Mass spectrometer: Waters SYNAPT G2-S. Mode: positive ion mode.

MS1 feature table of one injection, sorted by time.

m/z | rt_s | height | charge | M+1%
427.390 | 772 | 2.1e2 | - | -
943.721 | 772 | 3.7e2 | - | -
883.691 | 772 | 3.3e2 | - | -
605.477 | 772 | 2.8e2 | - | -
449.373 | 772 | 2.7e2 | - | -
787.606 | 772 | 2.6e2 | - | -
825.620 | 772 | 2.5e2 | - | -
282.281 | 772 | 2.5e2 | - | -
664.454 | 773 | 3.4e2 | - | -
554.461 | 773 | 3.0e2 | - | -
785.585 | 773 | 2.9e2 | - | -
327.234 | 773 | 2.8e2 | - | -
507.367 | 773 | 2.7e2 | - | -
957.749 | 773 | 2.6e2 | - | -
678.480 | 773 | 2.5e2 | - | -
869.650 | 773 | 2.2e2 | - | -
595.361 | 773 | 2.2e2 | - | -
953.735 | 775 | 3.7e2 | - | -
339.287 | 775 | 3.5e2 | - | -
919.771 | 775 | 2.8e2 | - | -
227.202 | 775 | 2.5e2 | - | -
957.723 | 775 | 2.3e2 | - | -
907.685 | 775 | 2.2e2 | - | -
900.668 | 775 | 2.1e2 | - | -
600.462 | 775 | 3.2e2 | - | -
989.685 | 775 | 3.0e2 | - | -
441.324 | 775 | 2.9e2 | - | -
747.538 | 775 | 2.6e2 | - | -
335.126 | 775 | 2.4e2 | - | -
955.677 | 775 | 2.2e2 | - | -
441.298 | 775 | 3.5e2 | - | -
465.349 | 775 | 3.3e2 | - | -
479.396 | 775 | 3.2e2 | - | -
817.592 | 775 | 3.0e2 | - | -
1159.821 | 775 | 2.9e2 | - | -
468.374 | 775 | 2.7e2 | - | -
397.295 | 776 | 3.4e2 | - | -
800.576 | 776 | 2.5e2 | - | -
957.700 | 776 | 2.4e2 | - | -
864.527 | 776 | 2.1e2 | - | -
170.130 | 776 | 4.7e2 | - | -
369.352 | 776 | 4.5e2 | - | -
551.342 | 776 | 3.6e2 | - | -
556.449 | 776 | 3.1e2 | - | -
546.414 | 776 | 2.5e2 | - | -
323.175 | 776 | 2.5e2 | - | -
334.337 | 776 | 2.2e2 | - | -
350.254 | 776 | 4.8e2 | - | -
767.657 | 776 | 4.2e2 | - | -
944.711 | 776 | 3.8e2 | - | -
523.600 | 776 | 3.7e2 | - | -
326.379 | 776 | 3.5e2 | - | -
953.720 | 776 | 3.2e2 | - | -
801.586 | 776 | 3.0e2 | - | -
776.565 | 776 | 2.7e2 | - | -
917.751 | 776 | 2.7e2 | - | -
451.361 | 776 | 2.6e2 | - | -
904.741 | 776 | 2.1e2 | - | -
956.746 | 776 | 4.5e2 | - | -
942.718 | 776 | 4.4e2 | - | -
647.339 | 776 | 4.4e2 | - | -
930.735 | 776 | 3.8e2 | - | -
618.622 | 776 | 3.7e2 | - | -
465.357 | 776 | 3.2e2 | - | -
590.434 | 776 | 3.0e2 | - | -
635.456 | 776 | 3.0e2 | - | -
957.675 | 776 | 2.8e2 | - | -
761.582 | 776 | 2.8e2 | - | -
279.233 | 776 | 2.5e2 | - | -
721.498 | 776 | 2.4e2 | - | -
815.560 | 776 | 2.3e2 | - | -
787.578 | 776 | 2.2e2 | - | -
467.371 | 777 | 4.0e2 | - | -
546.395 | 777 | 3.6e2 | - | -
794.676 | 777 | 3.5e2 | 1 | 70
882.688 | 777 | 2.3e2 | - | -
939.677 | 777 | 2.2e2 | - | -
913.745 | 777 | 4.9e2 | - | -
912.723 | 777 | 4.5e2 | - | -
545.401 | 777 | 3.8e2 | - | -
967.708 | 777 | 3.7e2 | - | -
811.573 | 777 | 3.4e2 | - | -
519.403 | 777 | 3.4e2 | - | -
903.724 | 777 | 3.0e2 | - | -
869.720 | 777 | 2.7e2 | - | -
541.453 | 777 | 2.5e2 | - | -
953.698 | 777 | 2.5e2 | - | -
467.377 | 777 | 4.1e2 | - | -
337.275 | 777 | 4.0e2 | - | -
614.487 | 777 | 3.4e2 | - | -
578.527 | 777 | 3.1e2 | - | -
732.554 | 777 | 2.7e2 | - | -
455.339 | 777 | 2.7e2 | - | -
965.694 | 777 | 2.4e2 | - | -
467.299 | 777 | 2.4e2 | - | -
775.583 | 777 | 2.3e2 | - | -
691.364 | 777 | 3.7e2 | - | -
817.574 | 777 | 3.4e2 | - | -
187.145 | 777 | 3.0e2 | - | -
813.597 | 777 | 2.9e2 | - | -
